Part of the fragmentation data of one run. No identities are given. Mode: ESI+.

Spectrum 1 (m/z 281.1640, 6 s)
84.0811  2.1;
121.0298  4.2;
122.0292  3.1;
123.0320  3.2;
149.0228  57.3;
150.0263  84.2;
151.0281  100.0;
205.0847  3.7;
206.0882  10.4;
207.0921  20.9;
263.2017  2.4;
281.1659  38.3

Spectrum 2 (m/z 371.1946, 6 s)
59.0639  52.6;
128.9495  5.0;
129.0571  9.5;
166.9542  3.2;
267.0085  7.2;
268.9687  2.4;
268.9818  2.4;
277.2154  2.4;
294.0068  4.8;
308.9264  3.4;
312.9696  2.6;
318.2592  3.5;
354.3713  9.2;
371.1957  100.0

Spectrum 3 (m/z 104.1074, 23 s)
58.0665  25.5;
59.0735  2.5;
60.0818  34.6;
104.1047  100.0

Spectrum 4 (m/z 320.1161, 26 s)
98.9733  0.7;
138.9365  1.7;
278.9561  2.4;
278.9696  2.4;
285.1232  11.0;
285.1790  8.6;
320.1204  100.0

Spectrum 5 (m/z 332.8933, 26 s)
136.9380  92.2;
149.0204  2.5;
165.0733  3.9;
167.0185  2.6;
234.9120  100.0;
235.0194  4.7;
250.1188  6.5;
251.0739  4.9;
270.9317  10.1;
273.0828  13.5;
332.8941  61.0

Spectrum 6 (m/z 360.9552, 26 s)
136.9406  12.4;
136.9743  69.4;
163.0759  25.7;
164.0764  25.2;
240.9893  14.8;
262.9783  13.8;
274.9034  15.8;
278.9532  100.0;
301.1322  18.4;
301.1450  36.1;
302.1480  11.1;
316.9481  24.6;
316.9633  25.9;
344.1523  17.7

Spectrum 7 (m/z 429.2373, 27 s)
59.0602  1.9;
346.9878  2.0;
366.9397  1.5;
383.3295  12.3;
429.2359  100.0

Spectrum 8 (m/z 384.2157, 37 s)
59.0637  20.4;
88.1122  3.3;
157.0999  2.5;
270.9240  2.7;
279.9444  1.5;
285.2403  1.5;
288.9305  6.9;
301.1393  3.5;
302.1465  23.7;
331.2740  1.6;
366.3035  1.7;
367.2657  10.3;
367.3532  3.9;
384.2176  100.0

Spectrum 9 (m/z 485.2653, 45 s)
59.0627  8.8;
71.0625  17.8;
144.9294  4.1;
316.9545  12.0;
320.9182  15.1;
362.9155  3.2;
380.9424  3.3;
425.0004  5.2;
425.0106  8.7;
425.1581  6.5;
440.9963  16.0;
467.2749  5.5;
468.3601  7.3;
485.2643  100.0

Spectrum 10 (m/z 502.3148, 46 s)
88.0738  1.7;
88.1132  25.9;
119.0906  3.1;
177.1236  1.1;
223.0911  1.3;
247.2092  1.6;
291.2348  2.0;
359.2081  10.8;
415.2107  6.8;
439.9565  1.9;
467.3984  4.8;
485.3311  6.2;
485.3587  13.3;
502.3109  100.0

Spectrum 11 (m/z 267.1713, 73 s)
84.0818  2.7;
98.9846  62.8;
149.0211  2.7;
155.0462  19.5;
164.9534  32.6;
183.0873  2.3;
184.1477  4.4;
192.9541  5.0;
211.1089  19.1;
237.1362  3.2;
249.1485  3.5;
249.1859  2.9;
249.2209  2.6;
267.1747  100.0

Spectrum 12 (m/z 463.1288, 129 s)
59.0618  12.2;
207.0325  29.1;
223.0615  50.8;
266.9993  9.4;
281.0527  100.0;
297.0807  41.8;
301.1393  15.2;
341.0190  10.6;
342.0155  24.9;
355.0732  16.5;
371.0978  24.7;
445.1227  18.5;
446.1241  19.9;
463.1310  42.1

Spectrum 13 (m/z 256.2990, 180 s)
57.0730  1.3;
71.0880  0.6;
84.0809  1.5;
85.0413  1.1;
89.0612  0.9;
105.0338  3.1;
113.9500  1.5;
127.0862  4.0;
133.0839  1.0;
154.9760  2.8;
163.0752  9.4;
214.1541  2.9;
239.1391  13.8;
256.2991  100.0

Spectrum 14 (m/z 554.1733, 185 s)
207.0323  7.5;
223.0623  20.5;
266.9979  12.7;
281.0507  19.4;
297.0784  4.2;
355.0706  60.2;
371.1010  100.0;
445.1126  2.2;
519.1329  5.4;
537.1561  10.6;
554.1713  43.1

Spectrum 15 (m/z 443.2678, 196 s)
98.9772  3.2;
296.9945  3.2;
301.1373  4.8;
301.1580  3.2;
309.2100  64.6;
323.2213  35.9;
338.9969  6.0;
339.0156  12.0;
381.0544  7.3;
382.9026  2.7;
383.0269  5.5;
383.2529  16.1;
408.2717  2.8;
443.2650  100.0

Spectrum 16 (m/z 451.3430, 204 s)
59.0631  25.6;
60.0653  5.0;
88.1120  1.8;
173.0780  5.2;
219.0831  1.8;
301.1369  1.7;
301.1518  1.9;
368.1838  2.4;
388.9421  1.5;
391.0135  2.2;
392.2866  4.4;
392.3042  2.5;
393.2167  1.7;
451.3474  100.0

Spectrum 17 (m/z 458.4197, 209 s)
88.1129  74.3;
121.0683  4.5;
153.0179  8.0;
247.2102  4.0;
291.2380  8.8;
315.1838  29.3;
323.2201  5.4;
324.2312  3.5;
398.2979  33.4;
423.3081  19.4;
423.3711  3.5;
441.3199  100.0;
449.7996  3.6;
458.4177  86.3

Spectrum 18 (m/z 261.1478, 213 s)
98.9760  100.0;
99.9761  27.0;
140.0038  37.3;
141.0044  16.9;
158.9957  50.7;
159.0359  25.4;
159.9986  29.8;
160.0403  37.7;
200.0247  13.7;
201.0259  14.7;
219.1214  18.5;
220.1091  14.4;
226.1772  32.8;
244.1121  15.2

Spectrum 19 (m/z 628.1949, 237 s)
207.0321  6.7;
223.0633  21.8;
241.0734  3.4;
266.9978  16.8;
281.0506  15.8;
297.0840  8.5;
341.0168  15.5;
355.0689  74.4;
371.1003  100.0;
429.0873  15.4;
445.1187  28.2;
593.1548  10.9;
611.1528  6.1;
628.1944  87.8

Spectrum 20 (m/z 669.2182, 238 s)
59.0641  9.7;
219.0817  3.4;
279.0939  23.1;
279.1447  4.1;
413.2619  10.7;
546.9965  3.8;
564.9106  5.5;
606.9585  4.1;
608.9701  4.9;
608.9979  3.2;
609.0311  5.7;
609.3149  3.2;
652.4909  3.4;
669.2198  100.0

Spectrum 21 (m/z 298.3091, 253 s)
102.1279  3.6;
127.0863  2.9;
149.0232  15.7;
150.0266  22.4;
151.0282  28.1;
175.1046  2.6;
196.9179  3.4;
197.0906  2.7;
206.0894  3.5;
207.0917  6.8;
256.9649  8.7;
281.1676  18.6;
281.2453  2.6;
298.3109  100.0

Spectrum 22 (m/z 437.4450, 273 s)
88.1135  30.5;
149.0234  27.7;
150.0263  13.0;
167.0330  6.1;
217.0532  21.6;
261.0436  34.4;
350.3401  7.9;
377.1260  100.0;
377.2976  8.2;
378.1370  4.6;
392.2882  29.5;
395.1345  6.0;
420.3181  30.2;
437.4443  31.9

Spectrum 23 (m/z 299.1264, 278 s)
59.0618  4.6;
95.0885  6.6;
96.9545  8.3;
114.0579  7.2;
130.9387  69.7;
149.0230  3.1;
151.0280  15.6;
187.0005  100.0;
188.1413  9.3;
208.0941  2.4;
238.9197  2.6;
243.0543  7.9;
243.0678  34.4;
282.1715  22.8

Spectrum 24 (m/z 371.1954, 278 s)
59.0647  46.4;
83.0499  10.6;
88.1165  16.3;
101.0601  37.4;
111.0459  26.9;
129.0554  100.0;
147.0669  36.0;
164.9603  9.9;
241.1806  65.6;
259.1877  46.6;
268.9728  17.4;
354.3489  25.4;
355.2063  10.9;
371.1919  14.9

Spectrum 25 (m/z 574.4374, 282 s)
102.1278  2.0;
149.0225  44.8;
205.0853  36.4;
279.1585  100.0;
296.1848  6.0;
427.3033  2.1;
574.4338  13.5

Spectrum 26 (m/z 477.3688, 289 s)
59.0631  26.2;
86.0694  1.8;
123.0872  0.8;
149.0214  1.1;
247.1755  0.8;
391.2651  1.4;
392.9756  1.4;
403.1952  1.4;
442.3195  0.7;
460.2859  3.0;
477.3673  100.0

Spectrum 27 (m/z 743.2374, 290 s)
59.0618  8.8;
353.2711  6.2;
628.5540  29.1;
706.9824  8.8;
726.5068  8.9;
743.2344  100.0

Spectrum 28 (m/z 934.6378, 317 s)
415.1722  3.5;
471.2383  4.8;
527.3016  8.5;
581.2352  5.0;
583.3588  1.9;
637.3014  6.8;
639.4200  2.1;
675.3488  3.8;
693.3614  11.0;
731.4153  6.4;
749.4244  17.2;
787.4690  1.9;
805.4839  6.0;
934.6379  100.0

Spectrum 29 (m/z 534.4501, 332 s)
88.1140  35.2;
129.0517  6.0;
251.0553  7.6;
256.2965  7.6;
307.1053  6.1;
363.1709  7.4;
397.0402  8.9;
419.2296  12.8;
427.0997  5.6;
439.1372  9.6;
475.2931  16.8;
517.3315  6.6;
517.3475  7.3;
534.4492  100.0

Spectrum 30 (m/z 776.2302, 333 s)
223.0583  3.4;
266.9962  3.9;
281.0526  10.9;
297.0831  3.3;
341.0171  10.2;
355.0671  21.8;
371.1000  28.8;
389.1118  3.5;
429.0859  11.1;
445.1167  15.3;
503.1115  5.1;
519.1335  4.8;
741.2000  13.2;
776.2269  100.0

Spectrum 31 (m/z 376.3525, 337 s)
88.1139  7.6;
97.0782  5.5;
123.0889  3.8;
256.9595  12.2;
267.2680  9.1;
285.2728  3.9;
315.9933  3.7;
341.2101  6.4;
341.2440  7.7;
341.2708  8.5;
341.3044  51.5;
359.3123  28.5;
359.3349  6.6;
376.3543  100.0

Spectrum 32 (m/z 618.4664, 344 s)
88.1120  100.0;
128.9557  7.0;
149.0239  9.0;
213.1174  3.6;
277.2138  8.2;
295.2356  10.5;
327.2247  8.9;
455.3252  27.4;
469.3543  8.0;
553.2850  2.9;
562.3875  5.8;
562.4122  3.6;
583.3846  3.0;
583.4698  8.9

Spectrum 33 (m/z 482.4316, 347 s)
59.0637  14.0;
59.0885  0.7;
88.1125  2.0;
169.9848  1.3;
169.9953  1.2;
212.1114  0.9;
212.1240  2.3;
283.1739  0.5;
414.2786  1.2;
441.3034  19.8;
465.3669  1.1;
465.3897  1.9;
482.4301  100.0

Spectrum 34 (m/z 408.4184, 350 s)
71.0868  3.0;
113.1324  3.2;
149.0228  100.0;
167.0331  14.8;
261.1505  4.0;
279.1576  11.8;
326.3415  6.8;
391.2831  76.2;
408.4186  27.7

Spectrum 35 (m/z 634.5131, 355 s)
59.0633  11.6;
88.1162  3.7;
89.0609  4.3;
165.0859  3.0;
177.1095  5.7;
291.2280  11.3;
335.2525  4.8;
403.2430  3.8;
491.2717  5.9;
576.4388  3.6;
576.4702  3.9;
617.4283  28.8;
617.4524  13.7;
634.5101  100.0

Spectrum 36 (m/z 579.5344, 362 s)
301.1403  100.0;
579.5336  44.0

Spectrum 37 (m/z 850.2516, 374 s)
281.0496  7.9;
341.0166  14.9;
355.0722  32.7;
371.0984  33.1;
429.0883  15.5;
445.1210  34.9;
577.1319  13.8;
623.5153  8.4;
739.5521  9.8;
763.4671  12.5;
804.5530  11.4;
815.1852  7.5;
817.4451  8.5;
850.2498  100.0

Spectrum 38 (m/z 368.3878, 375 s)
88.1115  26.4;
89.1151  12.7;
90.0919  1.1;
90.1174  1.9;
102.0963  1.1;
102.1236  1.3;
149.0192  1.2;
165.9779  1.5;
199.9699  3.1;
281.0987  1.8;
308.1972  1.5;
323.3129  3.5;
351.2806  0.9;
368.3872  100.0

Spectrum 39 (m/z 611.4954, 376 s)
59.0638  9.3;
221.0846  2.5;
299.3456  1.8;
387.1141  6.2;
443.1738  18.2;
499.2383  69.8;
555.3001  49.1;
611.4940  100.0

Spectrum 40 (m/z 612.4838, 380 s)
223.0934  10.2;
225.1114  8.1;
251.0945  10.3;
269.1008  32.3;
287.1108  6.1;
477.3864  16.0;
500.2438  14.5;
521.3834  14.3;
539.3751  9.5;
539.3980  42.2;
556.3062  10.7;
556.4129  7.7;
577.4410  5.5;
612.4806  100.0

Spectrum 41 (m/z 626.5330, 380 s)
59.0622  3.9;
157.1189  3.3;
277.2136  24.6;
291.2341  7.2;
295.2259  32.4;
308.2785  3.7;
309.2377  50.4;
327.2299  3.8;
327.2506  31.6;
327.2681  7.5;
591.5026  10.3;
609.5038  68.6;
609.5350  5.1;
626.5237  100.0

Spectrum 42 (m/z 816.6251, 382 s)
184.0721  10.1;
631.5529  5.8;
675.5411  4.2;
758.5607  100.0;
816.6192  49.5

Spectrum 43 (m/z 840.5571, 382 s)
184.0722  1.8;
655.5609  65.4;
699.5294  23.3;
782.5632  24.2;
840.5620  100.0

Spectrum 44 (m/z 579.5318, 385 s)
301.1403  100.0;
579.5314  59.6

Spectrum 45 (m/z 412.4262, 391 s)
59.0633  17.9;
88.1171  1.4;
101.0604  2.3;
134.0336  1.9;
135.0856  1.3;
149.0180  0.7;
220.9733  1.7;
324.3279  10.7;
346.1972  4.2;
354.3823  3.2;
394.3914  7.8;
395.3828  5.6;
395.4092  7.0;
412.4256  100.0

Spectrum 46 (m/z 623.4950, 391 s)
59.0641  13.1;
233.0838  3.8;
328.0833  4.5;
336.2008  1.9;
528.2045  1.4;
540.2488  1.4;
606.4877  32.7;
606.5142  14.3;
623.4983  100.0

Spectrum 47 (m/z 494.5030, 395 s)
59.0644  17.4;
102.1251  35.5;
103.1225  5.8;
104.0699  3.9;
167.9963  24.7;
277.2336  6.3;
295.2245  13.1;
476.2220  100.0;
477.3681  12.5;
477.3789  41.6

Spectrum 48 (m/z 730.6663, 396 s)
340.3925  100.0;
589.5173  27.8;
730.6642  33.2

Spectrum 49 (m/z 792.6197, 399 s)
184.0720  15.0;
605.5438  3.5;
606.5511  6.1;
607.5513  30.7;
651.5335  5.4;
734.5653  100.0

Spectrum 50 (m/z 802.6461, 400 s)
184.0723  8.8;
413.2579  4.9;
604.5837  4.7;
622.5814  3.7;
687.6256  7.5;
726.5827  3.6;
742.4665  5.5;
744.4596  4.6;
744.5854  46.7;
749.4905  5.5;
759.4866  3.7;
784.6277  7.2;
784.6728  12.4;
802.6488  100.0

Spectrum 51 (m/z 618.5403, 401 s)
340.3930  100.0;
618.5425  16.0

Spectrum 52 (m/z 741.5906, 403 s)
59.0643  2.6;
83.0892  0.5;
283.2643  1.4;
350.3464  2.1;
722.5154  1.5;
741.5838  100.0

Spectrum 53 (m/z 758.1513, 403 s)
184.0718  100.0;
503.0990  12.4;
599.5162  4.5;
696.5119  9.7;
698.4801  24.3;
698.5491  4.9;
700.5146  9.7;
733.6212  49.7;
755.5859  59.5;
755.6239  63.1;
756.5547  15.1;
756.5819  15.1

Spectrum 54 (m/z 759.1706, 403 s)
184.0717  100.0;
184.0837  22.6;
185.0788  7.0;
734.5664  46.5;
734.6181  27.9;
735.5690  65.1;
756.5295  47.1;
756.5690  56.6;
757.5722  28.3

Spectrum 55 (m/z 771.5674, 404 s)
184.0732  15.3;
572.5341  3.1;
573.5267  3.5;
573.5525  5.3;
577.5055  2.8;
577.5250  2.8;
590.5463  4.4;
591.5497  5.6;
599.5038  9.8;
723.4932  12.6;
753.6015  19.8;
760.5818  100.0;
761.5809  6.2

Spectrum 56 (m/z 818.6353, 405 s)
184.0727  10.7;
760.5851  100.0;
818.6367  24.0

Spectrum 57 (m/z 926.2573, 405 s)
355.0682  8.2;
357.0742  9.4;
371.0997  12.0;
373.1048  7.5;
429.0876  7.9;
430.0933  5.9;
445.1100  6.4;
446.1331  5.1;
447.1197  8.4;
812.6794  3.5;
891.2422  16.7;
892.6234  5.5;
892.6850  4.0;
926.2686  100.0

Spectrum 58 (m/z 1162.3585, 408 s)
599.4965  4.1;
723.4879  9.5;
782.5645  100.0;
783.5741  9.0;
1162.3507  72.4

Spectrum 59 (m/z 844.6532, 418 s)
184.0724  10.3;
659.5954  100.0;
784.5087  5.3;
786.5959  94.7

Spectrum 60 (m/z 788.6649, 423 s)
184.0725  40.6;
185.0752  7.4;
603.5327  100.0

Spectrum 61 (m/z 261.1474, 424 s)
98.9708  100.0;
99.9830  6.0;
141.0026  50.0;
159.0099  22.7;
160.0271  53.3;
201.0576  25.6;
243.1525  37.5

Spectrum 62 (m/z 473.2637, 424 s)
59.0623  7.5;
88.1138  3.6;
413.2670  23.4;
473.2664  100.0

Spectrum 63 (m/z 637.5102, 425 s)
59.0624  8.6;
86.0721  3.6;
637.5109  100.0

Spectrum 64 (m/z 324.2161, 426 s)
86.1008  5.6;
113.0562  2.1;
139.0100  2.4;
149.0214  34.3;
157.0989  1.9;
205.0872  15.8;
207.1078  2.2;
218.0322  2.2;
223.1076  2.7;
223.1176  2.2;
279.0988  4.2;
279.1616  48.0;
289.1593  13.3;
324.2144  100.0

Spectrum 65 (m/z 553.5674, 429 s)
252.2680  2.3;
253.2701  2.7;
264.2667  32.3;
265.2715  33.0;
282.2777  3.8;
283.2834  4.0;
505.5128  2.2;
517.5138  7.6;
535.5275  100.0

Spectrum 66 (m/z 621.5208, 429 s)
59.0634  8.5;
265.1594  0.9;
604.4853  5.0;
604.5098  8.4;
621.5215  100.0

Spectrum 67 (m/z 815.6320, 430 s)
59.0636  1.7;
184.0736  2.7;
339.2801  1.3;
339.2905  2.6;
390.2748  1.1;
424.4115  1.1;
587.5494  1.1;
630.5518  2.1;
728.5571  10.0;
728.6027  1.2;
755.4114  1.2;
755.4730  12.8;
798.6191  1.2;
815.6385  100.0

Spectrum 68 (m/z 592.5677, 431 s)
252.2583  1.0;
252.2720  4.5;
264.2723  35.0;
282.2797  5.9;
328.3186  2.3;
562.5294  6.6;
562.5742  3.0;
574.5215  1.1;
574.5568  18.4;
592.5637  100.0

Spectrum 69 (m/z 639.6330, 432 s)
88.1125  100.0;
249.1155  25.5;
264.2684  19.7;
283.2619  30.5;
284.2674  44.2;
311.2862  7.1;
312.3130  7.1;
534.5237  55.9;
534.5506  18.6;
536.0267  18.7

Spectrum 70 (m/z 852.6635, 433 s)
59.0640  4.2;
301.1504  3.6;
574.4797  31.7;
574.5182  100.0;
792.5207  5.8;
794.6264  38.6

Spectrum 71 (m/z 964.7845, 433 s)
413.2547  8.3;
413.2734  5.5;
574.4752  3.2;
574.5060  100.0;
574.5361  29.2;
788.6287  15.2;
789.6358  7.6;
790.6464  15.2;
957.6346  8.4

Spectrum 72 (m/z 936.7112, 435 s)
184.0714  10.1;
762.6027  87.8;
936.7125  100.0

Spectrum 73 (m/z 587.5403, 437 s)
57.0723  0.7;
121.0927  2.1;
205.1934  2.1;
305.2892  6.8;
585.6502  3.5;
587.5445  100.0

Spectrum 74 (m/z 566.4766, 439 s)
57.0727  5.7;
167.1026  10.1;
177.0965  6.1;
195.1041  35.3;
419.3784  3.5;
447.3822  9.6;
449.3905  6.0;
465.3918  100.0;
505.4600  13.2;
508.4416  5.1;
531.4773  10.9;
549.4488  45.9;
549.4709  20.9;
566.4736  88.6

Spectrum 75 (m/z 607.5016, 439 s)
59.0629  12.6;
301.1353  2.8;
329.1568  1.0;
495.2693  10.8;
607.5084  100.0

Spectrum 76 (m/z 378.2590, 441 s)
83.0895  5.0;
100.1113  94.8;
217.0518  9.8;
343.2221  12.3;
378.2582  100.0

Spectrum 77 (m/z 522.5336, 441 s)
59.0618  30.5;
132.1409  100.0;
505.2693  11.9;
522.5284  48.4

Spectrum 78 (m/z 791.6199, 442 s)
184.0719  7.2;
185.0762  2.5;
186.0765  1.6;
594.5773  3.6;
594.6056  0.5;
605.5508  1.8;
606.5545  17.0;
612.5930  9.0;
774.6431  13.7;
788.6169  0.7;
789.0706  0.9;
791.6199  100.0

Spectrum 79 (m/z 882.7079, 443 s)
644.5947  4.8;
697.5886  4.0;
784.5947  1.6;
795.5504  2.1;
797.6401  13.9;
806.6343  1.6;
806.6624  3.7;
822.4999  2.7;
822.5485  2.2;
824.5758  1.6;
824.6367  4.5;
833.6368  2.2;
846.6445  1.6;
882.7069  100.0

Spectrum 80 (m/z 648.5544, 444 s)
167.1064  5.8;
185.1110  1.4;
185.1196  2.4;
294.1978  2.6;
294.2111  1.3;
437.3853  3.2;
437.4089  10.6;
464.4044  4.4;
564.4977  14.5;
648.5638  100.0

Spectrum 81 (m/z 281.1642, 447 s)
121.0273  3.7;
122.0322  3.3;
123.0317  3.6;
149.0234  48.2;
150.0257  81.8;
151.0283  100.0;
205.0850  3.9;
206.0915  7.9;
207.0882  16.8;
281.1635  23.0

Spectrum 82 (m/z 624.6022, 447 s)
59.0628  10.8;
264.2699  4.5;
568.3082  1.6;
588.5924  2.5;
606.6002  10.2;
607.3716  2.5;
624.6012  100.0

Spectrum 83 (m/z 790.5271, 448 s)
184.0722  23.3;
185.0748  6.5;
186.0806  3.5;
262.2493  4.8;
264.2691  15.9;
282.2744  3.1;
385.2767  3.3;
605.5447  100.0;
610.5766  4.1;
610.6002  10.4;
612.6177  5.9;
628.5839  2.7;
628.6182  3.8;
788.1277  3.4

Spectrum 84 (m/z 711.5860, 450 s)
59.0647  10.3;
613.5338  2.0;
711.5820  100.0

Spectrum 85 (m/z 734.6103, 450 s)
71.0611  5.0;
184.0735  59.1;
313.2698  34.1;
356.9754  29.4;
384.9977  14.6;
537.5243  100.0;
537.5630  20.1;
555.5238  49.0;
555.5566  10.5;
609.2659  34.8;
627.2621  11.1;
639.2870  15.0;
699.3958  11.8;
717.5269  7.9

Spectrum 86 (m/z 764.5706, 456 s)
60.0837  0.5;
101.1079  0.7;
102.1289  21.7;
495.2640  2.6;
551.3272  3.4;
579.5348  0.5;
607.3879  5.5;
663.4517  17.2;
762.1337  1.3;
764.5705  100.0

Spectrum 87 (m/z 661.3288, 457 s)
204.1797  13.9;
288.2392  16.5;
301.1421  22.5;
313.2778  23.0;
339.2832  100.0;
339.3047  74.8;
340.2895  21.0;
340.3065  50.1;
361.2924  40.2;
362.2903  30.9;
626.5121  32.5;
644.5198  12.4;
644.5478  80.1;
659.4752  16.7

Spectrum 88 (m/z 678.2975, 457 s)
177.1181  18.1;
247.1969  16.1;
291.2340  23.3;
335.2617  9.4;
439.2076  64.3;
495.2594  90.9;
495.2935  56.8;
551.3286  100.0;
563.5337  16.2;
580.5369  57.4;
607.4020  37.8;
661.4194  17.5;
661.4503  8.8;
663.4465  17.5

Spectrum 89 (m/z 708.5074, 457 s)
439.2009  2.1;
495.2627  12.5;
551.3279  13.6;
607.3877  26.3;
663.4507  56.6;
708.5076  100.0

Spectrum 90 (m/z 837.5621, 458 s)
175.1186  80.7;
184.0731  2.1;
654.6014  6.5;
774.5518  2.4;
778.5943  9.8;
779.5509  1.6;
837.5661  100.0

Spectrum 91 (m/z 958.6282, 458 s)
495.2651  5.1;
551.3283  6.9;
607.3873  18.5;
663.4523  100.0;
680.4713  24.8;
958.6304  6.2

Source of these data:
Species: Mus musculus
Sample: time: 16 weeks of age; material: dorsal root ganglia; strain: C57BL/6; treatment: high-fat diet plus streptozotocin
Data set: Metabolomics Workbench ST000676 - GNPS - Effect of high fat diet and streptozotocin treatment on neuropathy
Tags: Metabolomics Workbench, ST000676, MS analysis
